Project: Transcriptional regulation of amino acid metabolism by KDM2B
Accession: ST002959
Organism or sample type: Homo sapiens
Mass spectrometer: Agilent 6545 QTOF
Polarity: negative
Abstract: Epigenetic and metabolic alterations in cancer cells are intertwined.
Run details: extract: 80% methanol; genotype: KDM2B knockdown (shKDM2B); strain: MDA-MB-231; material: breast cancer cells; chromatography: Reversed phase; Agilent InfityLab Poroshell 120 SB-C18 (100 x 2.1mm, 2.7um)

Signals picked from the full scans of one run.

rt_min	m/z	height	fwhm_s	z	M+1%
5.80	197.0422	2.1e5	5	1	8
5.80	187.0135	8.6e4	5	-	-
5.80	235.0795	8.4e4	3	-	-
5.80	85.0643	3.7e4	6	-	-
5.86	369.0686	5.3e4	4	1	12
5.88	215.0818	9.8e4	3	-	-
5.88	147.0286	7.9e4	8	-	-
5.92	328.1514	8.1e4	4	1	16
5.92	263.1399	3.4e4	4	1	19
5.93	127.0751	4.9e4	59	-	-
5.95	255.0874	5.1e4	33	-	-
5.97	220.0645	1.0e5	2	-	-
6.01	630.3101	4.8e4	4	1	30
6.02	642.3216	6.7e4	4	1	37
6.02	525.1658	4.5e4	5	1	30
6.03	452.1676	6.5e4	4	1	19
6.03	246.0384	3.8e4	3	-	-
6.03	187.0601	3.6e4	19	-	-
6.03	190.0179	7.0e4	179	-	-
6.05	336.1562	1.7e5	4	1	17
6.06	422.1580	2.4e5	4	1	21
6.07	164.9264	1.1e5	32	-	-
6.09	318.1092	5.9e4	4	-	-
6.10	245.1029	1.6e5	64	-	-
6.10	235.0221	7.7e4	21	-	-
6.11	126.0005	5.9e4	4	-	-
6.12	169.9907	8.5e4	4	-	-
6.13	243.0872	5.3e4	45	-	-
6.13	246.0805	3.7e4	3	-	-
6.14	352.1612	4.7e4	4	1	15
6.15	293.1507	2.1e5	4	1	18
6.16	327.1346	6.9e4	4	1	21
6.19	252.0876	1.7e5	4	1	15
6.19	356.1832	7.0e4	4	1	20
6.19	188.0216	5.3e4	75	-	-
6.21	197.0423	2.3e5	6	1	8
6.21	145.0495	1.8e5	3	-	-
6.21	235.0796	1.1e5	4	-	-
6.21	187.0135	9.2e4	6	-	-
6.21	274.9862	4.2e4	2	-	-
6.23	232.0466	4.7e4	44	-	-
6.23	179.0169	3.5e4	4	-	-
6.24	411.1266	1.3e5	4	1	21
6.25	293.1146	1.9e5	4	1	14
6.25	234.0255	9.6e4	285	-	-
6.26	232.1010	6.0e4	2	-	-
6.27	201.0761	1.1e5	44	-	-
6.28	178.9768	3.5e4	91	-	-
6.28	220.0292	8.1e4	18	-	-
6.28	905.4757	8.0e4	4	1	40
6.29	131.0336	6.9e4	15	-	-
6.34	407.1934	2.1e5	4	1	19
6.34	462.1143	7.3e4	4	1	22
6.34	229.0716	3.6e4	45	-	-
6.35	221.9460	4.2e4	4	-	-
6.35	323.0702	3.9e4	4	1	17
6.37	287.1252	4.9e4	3	-	-
6.38	452.0967	6.8e4	4	1	21
6.38	255.0874	4.3e4	4	-	-
6.38	221.8510	5.3e4	19	-	-
6.38	299.1168	5.0e4	4	1	16
6.39	172.0971	5.7e4	5	-	-
6.42	278.1245	2.1e5	4	-	-
6.42	268.0956	1.3e5	4	-	-
6.42	146.0811	1.0e5	4	-	-
6.42	270.0925	4.7e4	4	-	-
6.46	382.5511	2.7e5	40	2	25
6.47	115.9193	4.9e4	418	-	-
6.48	339.1022	5.1e4	4	1	17
6.50	699.3205	1.2e5	4	2	72
6.51	390.1674	2.3e5	4	1	21
6.51	500.3093	1.4e5	4	1	22
6.51	535.0842	3.9e4	28	-	-
6.52	275.0578	3.7e4	21	-	-
6.53	302.1514	7.7e4	4	-	-
6.54	130.9913	6.6e4	3	-	-
6.54	295.1120	5.6e4	4	1	16
6.54	278.0331	3.8e4	73	-	-
6.56	295.0063	4.4e4	5	1	23
6.56	599.3522	3.9e4	3	1	30
6.62	356.0923	1.4e5	4	1	15
6.64	275.1246	7.9e4	4	-	-
6.64	358.1984	4.7e4	4	-	-
6.65	784.1511	2.4e5	13	1	32
6.66	331.1402	5.6e4	43	-	-
6.66	254.0671	4.5e4	33	-	-
6.69	706.2185	1.2e5	4	1	30
6.69	228.0425	1.0e5	4	-	-
6.69	230.0399	4.1e4	4	-	-
6.69	352.9079	3.7e4	4	1	12
6.70	812.3235	1.1e5	4	1	39
6.71	316.1874	4.3e4	4	-	-
6.72	188.0921	3.2e5	4	-	-
6.73	680.3167	5.9e4	5	2	69
6.73	396.1871	4.3e4	4	1	17
6.73	279.1480	3.8e4	4	1	17
6.76	145.0301	8.2e4	4	-	-
6.77	177.0204	1.4e5	11	-	-
6.77	402.1341	4.3e4	5	1	19
6.80	363.1115	1.2e5	5	1	23
6.80	233.1027	5.5e4	2	-	-
6.80	395.1226	3.7e4	4	-	-
6.81	130.9913	6.8e4	6	-	-
6.84	154.0133	6.0e4	5	-	-
6.85	200.0381	6.8e4	4	-	-
6.86	243.0874	7.0e4	17	-	-
6.87	607.2581	1.0e5	3	1	32
6.87	131.0336	6.6e4	5	-	-
6.89	101.0230	1.3e5	332	-	-
6.90	176.9351	1.3e5	70	-	-
6.90	146.9373	9.4e4	116	-	-
6.90	270.0252	9.0e4	5	-	-
6.90	143.0701	5.5e4	145	-	-
6.90	193.0158	3.6e4	25	-	-
6.94	164.9264	1.2e5	49	-	-
6.94	230.9968	5.3e4	3	-	-
6.94	158.0107	4.5e4	69	-	-
6.96	215.0921	3.3e5	42	-	-
6.97	241.1189	1.8e5	4	1	13
7.01	229.1078	1.1e5	37	1	13
7.02	505.1982	3.7e4	4	1	20
7.04	185.0269	2.3e5	12	1	8
7.04	300.1934	1.9e5	5	1	16
7.05	158.0810	1.8e5	5	-	-
7.07	362.1762	1.6e5	5	1	15
7.07	599.3522	3.6e4	5	1	34
7.08	469.1229	3.9e4	4	1	19
7.09	145.0496	1.1e5	25	-	-
7.09	257.1027	6.3e4	110	-	-
7.12	764.8395	1.7e5	4	2	81
7.13	295.1120	4.9e4	4	1	18
7.14	279.1480	6.8e4	4	1	17
7.15	455.2520	2.6e5	5	1	23
7.19	719.3444	4.9e4	4	2	69
7.19	239.0748	4.4e4	22	-	-
7.22	131.0123	6.6e4	5	-	-
7.22	659.2541	5.7e4	4	1	33
7.23	585.2197	1.8e5	4	1	32
7.23	158.0109	4.9e4	9	-	-
7.23	221.9462	4.5e4	152	-	-
7.24	357.1191	4.0e4	5	-	-
7.24	440.2141	3.6e4	5	1	29
7.26	252.0878	3.0e5	4	1	13
7.26	321.1088	3.7e4	2	1	26
7.27	626.3994	5.0e4	4	1	33
7.27	120.0441	4.8e4	23	-	-
7.28	319.0030	6.1e4	70	-	-
7.29	241.1188	3.2e5	4	1	13
7.29	248.0413	7.4e4	26	-	-
7.30	277.1558	4.5e4	4	1	16
7.32	158.0810	2.3e5	5	-	-
7.32	135.0440	6.0e4	5	-	-
7.32	332.1653	3.4e4	4	-	-
7.33	131.0701	1.5e5	7	-	-
7.34	323.0703	1.4e5	5	1	17
7.34	231.0500	5.0e4	27	-	-
7.34	317.1240	9.6e4	21	1	14
7.34	248.0245	6.8e4	3	-	-
7.35	277.0496	6.5e4	59	-	-
7.36	239.0591	2.5e5	4	1	9
7.36	164.9264	1.2e5	67	-	-
7.36	271.1185	4.3e4	68	-	-
7.37	117.0179	1.5e5	3	-	-
7.37	605.2616	5.6e4	4	1	26
7.38	162.8380	1.8e5	159	-	-
7.38	289.0581	3.4e4	3	-	-
7.40	316.1873	4.7e4	4	-	-
7.42	160.8407	1.8e5	158	-	-
7.42	273.0169	1.3e5	46	-	-
7.43	287.1136	7.4e4	38	-	-
7.43	170.8321	6.8e4	160	-	-
7.45	248.0245	7.4e4	5	-	-
7.45	172.8292	3.6e4	159	-	-
7.46	581.7372	9.6e4	4	2	60
7.46	144.9908	7.8e4	6	-	-
7.47	168.8352	4.8e4	159	-	-
7.48	546.2191	9.0e4	4	2	59
7.48	358.1984	7.2e4	4	-	-
7.48	716.8125	4.9e4	4	2	61
7.49	131.0701	1.5e5	5	-	-
7.51	421.1376	1.3e5	4	1	23
7.51	375.1655	7.9e4	13	-	-
7.52	172.0971	5.3e4	5	-	-
7.52	339.1020	3.6e4	4	1	19
7.52	329.1602	3.5e4	18	-	-
7.54	277.1559	1.9e5	4	1	16
7.54	435.2251	7.1e4	4	1	23
7.54	254.0217	1.6e5	4	-	-
7.56	590.7679	6.4e4	4	2	59
7.56	170.9863	4.7e4	46	-	-
7.57	131.0123	7.1e4	8	-	-
7.59	187.0601	5.9e4	9	-	-
7.60	334.1773	8.4e4	5	1	18
7.61	159.0070	8.6e4	13	-	-
7.61	231.0500	5.9e4	11	-	-
7.62	292.0492	4.6e4	111	-	-
7.63	644.3529	4.1e4	4	1	42
7.64	780.8501	1.0e5	4	2	99
7.65	92.9942	4.6e4	6	-	-
7.65	289.0115	4.0e4	18	-	-
7.67	351.1022	2.2e5	4	1	19
7.67	481.2132	1.2e5	4	1	27
7.67	236.0381	7.4e4	4	-	-
7.67	590.2946	4.0e4	4	1	28
7.67	588.2900	3.6e4	4	1	38
7.68	392.1827	3.5e5	5	1	19
7.68	171.0653	6.4e4	15	-	-
7.69	202.0376	8.4e4	196	-	-
7.69	484.2409	4.0e4	4	1	30
7.70	159.0651	2.3e5	5	1	9
7.70	192.0657	1.4e5	4	-	-
7.70	127.0752	6.3e4	8	-	-
7.71	231.0867	7.8e4	7	-	-
7.71	206.0325	3.7e4	117	-	-
7.72	586.2517	1.4e5	5	2	64
7.72	291.0072	1.2e5	29	-	-
7.74	339.1020	6.5e4	4	1	14
7.74	373.2089	1.0e5	4	1	17
7.75	226.9943	1.3e5	210	-	-
7.75	364.1883	3.6e4	4	-	-
7.76	522.2388	2.6e5	4	1	32
7.76	950.5406	1.3e5	4	2	120
7.76	927.5337	7.2e4	4	2	81
7.76	182.9874	6.6e4	211	-	-
7.76	973.5420	6.4e4	4	2	106
7.76	285.0007	6.4e4	165	-	-
7.76	188.0217	5.1e4	172	-	-
7.76	945.5228	4.2e4	4	2	114
7.76	247.1183	4.2e4	8	-	-
7.76	558.2149	3.9e4	3	1	25
7.78	391.0508	9.4e4	5	1	18
7.78	277.0497	8.9e4	30	-	-
7.78	433.0168	7.5e4	5	1	16
7.78	92.0054	4.9e4	551	-	-
7.78	439.1160	4.6e4	5	1	18
7.78	598.3582	4.5e4	4	1	25
7.79	401.0789	1.1e5	4	1	16
7.79	379.0973	1.1e5	4	1	24
7.79	417.0443	1.0e5	4	1	18
7.79	248.0412	9.8e4	24	-	-
7.79	231.0500	8.0e4	14	-	-
7.79	431.0704	7.8e4	5	1	21
7.79	396.0868	7.7e4	5	-	-
7.79	689.1730	5.2e4	4	1	36
7.79	303.1089	3.6e4	27	-	-
7.79	313.0316	3.5e4	52	1	12
7.79	273.0983	1.9e5	23	-	-
7.79	739.3517	1.6e5	3	1	45
7.79	172.0969	9.6e4	5	-	-
7.79	189.0179	7.1e4	221	-	-
7.80	203.0340	1.1e5	171	-	-
7.80	209.0033	9.5e4	182	-	-
7.80	193.0497	9.0e4	6	-	-
7.80	275.0577	7.6e4	47	-	-
7.80	451.2570	4.0e4	4	1	34
7.81	441.2279	3.1e5	4	1	24
7.81	207.0116	2.0e5	7	-	-
7.81	473.2385	5.4e4	4	1	17
7.81	426.1896	5.0e4	4	1	22
7.81	301.1292	4.3e4	130	-	-
7.81	815.3790	3.7e4	4	2	89
7.82	92.9942	6.6e4	14	-	-
7.84	371.2302	3.6e4	4	1	19
7.86	329.1602	5.8e4	7	1	20
7.87	275.1040	2.0e5	4	-	-
7.87	165.0545	9.7e4	4	-	-
7.87	197.8070	8.5e4	33	-	-
7.89	195.8100	7.0e4	34	-	-
7.89	257.1029	4.5e4	4	-	-
7.89	163.0411	4.4e4	6	-	-
7.89	315.1297	3.7e4	4	-	-
7.89	259.1183	3.4e4	3	-	-
7.90	313.1329	1.2e5	4	-	-
7.90	345.1434	3.9e4	3	-	-
7.91	488.2276	5.2e4	5	1	26
7.91	696.8512	4.2e4	3	2	75
7.93	170.9863	4.6e4	9	-	-
7.93	257.0055	4.1e4	3	-	-
7.93	801.3783	5.4e4	5	2	95
7.96	229.1078	9.7e4	19	-	-
7.96	92.9266	5.5e4	4	-	-
7.96	199.8043	4.0e4	33	-	-
7.97	911.4863	4.1e4	4	1	67
7.97	162.9815	4.0e4	4	-	-
7.99	203.0205	9.8e4	8	-	-
7.99	207.0292	4.3e4	32	-	-
8.00	231.0869	5.6e4	5	-	-
8.01	295.0759	1.3e5	4	1	11
8.01	170.0270	4.8e4	4	-	-
8.01	428.1422	3.6e4	4	1	23
8.01	186.1126	2.3e5	5	1	11
8.02	333.1195	7.1e4	5	1	18
8.02	542.7353	6.7e4	4	2	39
8.05	380.1655	3.9e4	5	1	20
8.07	846.3744	1.3e5	4	2	94
8.07	686.2819	4.2e4	5	1	43
8.10	691.7105	3.5e4	4	2	65
8.11	329.1248	3.6e4	11	-	-
8.12	179.0342	7.0e4	13	-	-
8.13	597.3320	8.5e4	3	2	49
8.14	206.0817	5.6e4	3	-	-
8.14	168.8352	4.7e4	103	-	-
8.16	203.0204	1.0e5	3	-	-
8.16	184.0970	3.8e4	4	-	-
8.17	223.0191	1.1e5	69	1	7
8.18	340.2247	7.2e4	4	1	23
8.19	473.2264	1.3e5	4	1	24
8.19	479.1971	1.2e5	4	1	27
8.19	162.9815	3.7e4	8	-	-
8.20	247.1183	2.2e5	9	-	-
8.20	527.2153	2.1e5	5	1	32
8.20	203.0340	1.0e5	3	-	-
8.20	210.9990	6.9e4	172	-	-
8.21	449.2407	1.6e5	4	1	26
8.21	271.1186	4.9e4	113	-	-
8.21	390.1478	3.7e4	4	1	21
8.24	346.1811	1.2e5	4	1	16
8.24	469.2673	3.4e4	4	1	22
8.27	257.0053	5.2e4	18	-	-
8.28	199.0970	1.4e5	17	1	12
8.28	714.4064	3.6e4	4	1	53
8.29	311.1400	1.4e5	4	1	19
8.29	164.0343	8.6e4	4	-	-
8.29	1115.5864	4.9e4	3	2	93
8.29	362.2089	4.5e4	4	-	-
8.29	206.0326	4.0e4	80	-	-
8.31	196.0242	4.5e4	5	-	-
8.34	323.0703	1.1e5	27	1	16
8.34	267.0100	5.1e4	150	1	13
8.35	144.0444	6.5e4	5	-	-
8.35	223.0241	2.5e5	4	1	12
8.35	165.0180	1.2e5	3	-	-
8.35	174.0232	1.1e5	63	-	-
8.36	610.3213	4.5e4	4	1	25
8.36	303.0566	3.6e4	7	-	-
8.37	236.9988	3.7e4	4	-	-
8.38	184.0970	4.0e4	5	-	-
8.39	871.3009	5.2e4	5	-	-
8.39	1007.0790	4.9e4	4	2	91
8.41	682.7729	2.8e5	4	2	72
8.41	133.0108	4.0e4	5	-	-
8.42	144.9907	9.9e4	127	-	-
8.43	273.1346	8.8e4	28	-	-
8.43	871.8016	4.1e4	6	2	70
8.44	371.0590	2.0e5	6	1	22
8.45	197.0813	4.1e4	12	1	12
8.46	257.1027	1.4e5	13	-	-
8.48	293.0447	3.9e4	100	-	-
8.49	776.8122	6.8e4	3	2	85
8.49	479.1972	3.5e4	4	1	18
8.52	214.0715	2.0e5	5	-	-
8.53	458.1064	1.3e5	5	-	-
8.53	393.1919	6.2e4	4	1	21
8.54	321.0568	4.4e4	10	-	-
8.57	321.0178	4.2e4	4	-	-
8.58	257.0054	5.3e4	6	-	-
8.59	469.2675	1.4e5	4	1	28
8.59	313.0316	3.6e4	65	-	-
8.60	573.1167	1.9e5	5	1	27
8.60	157.0861	7.1e4	11	-	-
8.60	359.1714	5.0e4	12	1	20
8.60	188.9970	4.3e4	4	-	-
8.60	238.9947	3.5e4	37	-	-
8.61	321.0569	3.9e4	2	-	-
8.63	293.0066	4.4e4	9	-	-
8.63	387.2028	3.4e4	14	-	-
8.66	348.1924	1.8e5	4	1	15
8.66	143.0701	5.7e4	41	-	-
8.66	792.8771	5.7e4	5	2	94
8.66	358.1984	3.7e4	5	-	-
8.67	127.0752	3.2e5	5	-	-
8.67	244.9850	1.6e5	131	-	-
8.67	347.1347	1.5e5	5	-	-
8.69	342.2395	5.6e4	4	1	18
8.70	201.0220	9.8e4	6	-	-
8.70	333.0183	5.9e4	41	-	-
8.70	185.0812	4.0e4	7	-	-
8.71	407.2068	6.5e4	4	1	18
8.71	314.2090	3.7e4	4	-	-
8.72	303.0565	3.9e4	19	-	-
8.73	379.0868	2.8e5	5	2	38
8.75	267.0513	1.9e5	5	1	13
8.75	380.0839	4.5e4	4	2	36
8.75	497.2400	4.5e4	4	1	32
8.76	330.2034	6.2e4	4	-	-
8.78	257.1027	1.4e5	13	1	17
8.78	479.1598	8.7e4	4	1	24
8.78	403.5555	5.8e4	65	1	12
8.78	197.0813	4.7e4	11	-	-
8.78	986.9660	4.4e4	3	2	106
8.78	168.0292	3.9e4	5	-	-
8.78	347.1347	2.2e5	4	1	18
8.81	372.2141	4.4e4	4	-	-
8.82	289.0115	6.8e4	66	-	-
8.84	224.9180	1.8e5	40	-	-
8.84	180.9881	1.2e5	123	-	-
8.85	364.1884	2.8e5	4	1	20
8.85	731.7903	3.4e4	7	2	59
8.86	226.9149	1.2e5	6	1	8
8.86	164.9264	1.1e5	154	-	-
